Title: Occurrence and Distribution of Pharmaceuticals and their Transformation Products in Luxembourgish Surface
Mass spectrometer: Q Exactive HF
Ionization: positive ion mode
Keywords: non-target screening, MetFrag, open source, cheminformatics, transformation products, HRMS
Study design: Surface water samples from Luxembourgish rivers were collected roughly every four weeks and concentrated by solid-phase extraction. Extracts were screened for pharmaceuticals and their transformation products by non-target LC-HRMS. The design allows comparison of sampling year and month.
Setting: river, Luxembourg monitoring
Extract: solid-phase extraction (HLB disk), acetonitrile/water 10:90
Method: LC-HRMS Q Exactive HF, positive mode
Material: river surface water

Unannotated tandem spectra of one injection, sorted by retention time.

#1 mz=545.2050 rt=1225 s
[
111.042[6]
155.032[8]
227.090[7]
243.084[6]
271.116[6]
323.199[10]
369.204[26]
433.080[19]
487.362[9]
509.227[5]
527.336[10]
545.206[1000]
]

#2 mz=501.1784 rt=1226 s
[
199.057[5]
207.249[6]
227.090[6]
389.053[33]
443.335[12]
501.179[1000]
]

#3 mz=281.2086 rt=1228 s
[
57.070[42]
81.070[99]
83.086[30]
83.880[28]
95.086[57]
97.101[40]
109.102[49]
197.133[32]
239.049[29]
281.209[1000]
]

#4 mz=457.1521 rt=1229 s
[
345.027[27]
399.309[37]
457.153[1000]
]

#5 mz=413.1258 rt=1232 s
[
171.006[338]
189.016[466]
301.142[922]
355.282[1000]
369.149[399]
]

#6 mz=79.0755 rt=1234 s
[
61.011[339]
62.019[86]
62.990[36]
63.998[1000]
]

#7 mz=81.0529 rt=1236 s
[
54.042[7]
63.007[114]
64.015[27]
64.986[13]
65.994[352]
79.054[33]
81.053[1000]
]

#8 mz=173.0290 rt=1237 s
[
111.044[25]
116.966[62]
130.982[103]
131.086[31]
144.998[94]
155.070[24]
156.998[56]
159.013[1000]
173.029[270]
]

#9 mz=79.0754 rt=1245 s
[
61.011[342]
62.019[82]
62.990[36]
63.998[1000]
]

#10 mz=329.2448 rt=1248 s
[
62.982[6]
83.086[7]
89.060[7]
129.018[10]
271.151[6]
311.200[6]
329.246[1000]
]

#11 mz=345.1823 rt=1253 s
[
81.070[5]
123.117[6]
170.866[6]
204.114[6]
273.168[186]
313.085[16]
313.214[6]
313.265[6]
327.159[7]
345.186[1000]
]

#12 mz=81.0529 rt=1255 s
[
54.042[9]
63.007[112]
64.015[27]
64.986[13]
65.994[326]
79.054[21]
81.053[1000]
]

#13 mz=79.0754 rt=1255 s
[
61.011[352]
62.019[86]
62.990[35]
63.998[1000]
]

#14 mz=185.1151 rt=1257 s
[
59.041[50]
61.885[50]
120.875[56]
127.872[47]
127.946[61]
129.071[53]
139.042[161]
143.086[97]
149.943[61]
157.101[112]
170.110[64]
185.115[1000]
]

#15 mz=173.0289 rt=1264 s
[
111.044[21]
116.966[48]
130.982[92]
144.998[111]
155.071[23]
156.998[47]
159.013[1000]
173.029[253]
]

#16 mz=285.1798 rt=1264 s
[
64.992[15]
81.070[16]
133.101[19]
145.102[18]
169.809[15]
187.218[16]
213.110[26]
240.233[17]
243.121[15]
267.175[29]
267.211[33]
285.181[1000]
]

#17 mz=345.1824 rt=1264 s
[
57.983[5]
58.975[5]
62.982[6]
83.086[5]
90.040[6]
152.200[6]
273.168[217]
303.948[6]
313.085[17]
313.177[6]
345.186[1000]
]

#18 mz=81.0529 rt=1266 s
[
53.039[7]
54.042[9]
63.007[102]
64.015[23]
64.986[11]
65.994[297]
79.054[22]
81.053[1000]
]

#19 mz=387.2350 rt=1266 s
[
59.948[6]
83.037[7]
90.977[7]
91.058[8]
104.993[40]
122.130[6]
167.892[6]
207.092[18]
257.720[7]
285.010[11]
315.178[8]
327.227[88]
329.194[23]
355.071[8]
355.131[8]
355.262[10]
387.236[1000]
]

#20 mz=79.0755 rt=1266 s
[
61.011[337]
62.019[83]
62.990[35]
63.998[1000]
]

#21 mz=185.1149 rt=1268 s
[
73.924[45]
77.883[48]
96.929[38]
110.057[41]
115.074[47]
116.940[40]
139.043[90]
143.086[111]
153.054[45]
155.054[40]
157.102[87]
185.115[1000]
]

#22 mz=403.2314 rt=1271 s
[
57.009[9]
62.982[11]
129.019[11]
176.919[9]
189.952[13]
208.841[21]
284.267[17]
298.977[10]
331.173[32]
331.210[433]
371.257[102]
403.231[1000]
]

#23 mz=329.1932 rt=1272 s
[
57.070[6]
62.982[6]
78.971[5]
90.060[5]
95.086[6]
129.019[10]
191.031[5]
271.152[18]
327.080[5]
329.193[1000]
]

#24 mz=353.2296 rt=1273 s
[
56.062[264]
62.982[300]
71.890[276]
71.933[241]
80.948[452]
81.070[384]
90.977[507]
117.994[263]
124.938[282]
133.975[242]
208.236[267]
217.081[322]
285.181[465]
297.793[258]
308.294[425]
308.794[248]
353.230[1000]
]

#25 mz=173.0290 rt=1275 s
[
116.966[50]
130.982[105]
144.998[99]
155.070[27]
156.998[61]
159.013[1000]
173.029[279]
]

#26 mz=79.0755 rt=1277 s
[
61.011[341]
62.019[88]
62.990[36]
63.998[1000]
]

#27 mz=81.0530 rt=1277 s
[
53.039[7]
54.042[9]
63.007[95]
64.015[23]
64.986[8]
65.994[287]
79.055[15]
81.053[1000]
]

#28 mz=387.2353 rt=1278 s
[
90.977[18]
95.086[8]
207.092[13]
285.009[6]
315.178[6]
319.167[5]
329.193[18]
369.192[5]
387.235[1000]
]

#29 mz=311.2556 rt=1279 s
[
57.070[31]
59.915[13]
61.091[13]
69.070[19]
71.086[30]
81.070[14]
83.086[19]
85.101[21]
95.086[28]
106.968[14]
142.939[36]
224.111[15]
311.256[1000]
]

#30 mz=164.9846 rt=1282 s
[
68.982[26]
86.993[52]
95.086[27]
101.009[102]
104.964[52]
105.003[130]
119.019[1000]
119.086[22]
133.035[342]
137.030[302]
150.969[21]
151.046[104]
]

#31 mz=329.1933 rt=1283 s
[
53.036[5]
62.982[7]
81.070[11]
83.086[7]
89.011[6]
93.070[9]
94.109[6]
95.086[10]
96.054[5]
109.101[6]
121.101[10]
123.031[6]
123.117[7]
129.018[18]
131.086[6]
133.102[8]
140.046[5]
142.939[8]
152.092[6]
163.148[9]
185.830[6]
257.137[8]
271.152[10]
311.237[8]
312.148[6]
326.790[6]
329.193[1000]
]

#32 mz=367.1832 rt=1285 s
[
90.977[125]
299.196[1000]
]

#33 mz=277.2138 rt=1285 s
[
54.942[400]
94.869[509]
98.031[442]
113.091[395]
173.213[387]
235.169[589]
248.790[457]
277.215[1000]
]

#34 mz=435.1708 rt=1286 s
[
90.977[286]
299.196[1000]
]

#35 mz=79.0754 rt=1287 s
[
61.011[350]
62.019[84]
62.990[34]
63.998[1000]
]

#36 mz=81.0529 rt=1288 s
[
53.039[7]
54.042[7]
63.007[98]
64.015[21]
64.986[9]
65.994[278]
79.054[19]
81.053[1000]
]

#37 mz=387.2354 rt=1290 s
[
73.047[8]
91.058[9]
207.092[9]
285.010[13]
315.178[13]
329.195[28]
355.071[8]
387.236[1000]
]

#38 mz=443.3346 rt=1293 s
[
79.008[6]
90.977[13]
142.939[13]
206.084[10]
207.092[51]
208.257[6]
209.024[12]
210.092[10]
221.108[52]
249.114[26]
249.920[6]
285.999[9]
322.765[7]
350.193[6]
371.240[24]
443.335[1000]
]

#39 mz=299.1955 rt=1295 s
[
62.982[85]
71.968[39]
79.029[41]
86.066[43]
96.110[38]
107.971[42]
109.137[43]
115.840[34]
124.105[37]
209.055[69]
271.723[38]
278.883[40]
299.197[1000]
]

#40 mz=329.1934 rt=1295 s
[
59.009[7]
62.982[12]
69.962[7]
85.901[6]
129.018[13]
168.041[7]
210.103[6]
214.798[6]
271.152[24]
310.375[7]
319.234[17]
329.193[1000]
]
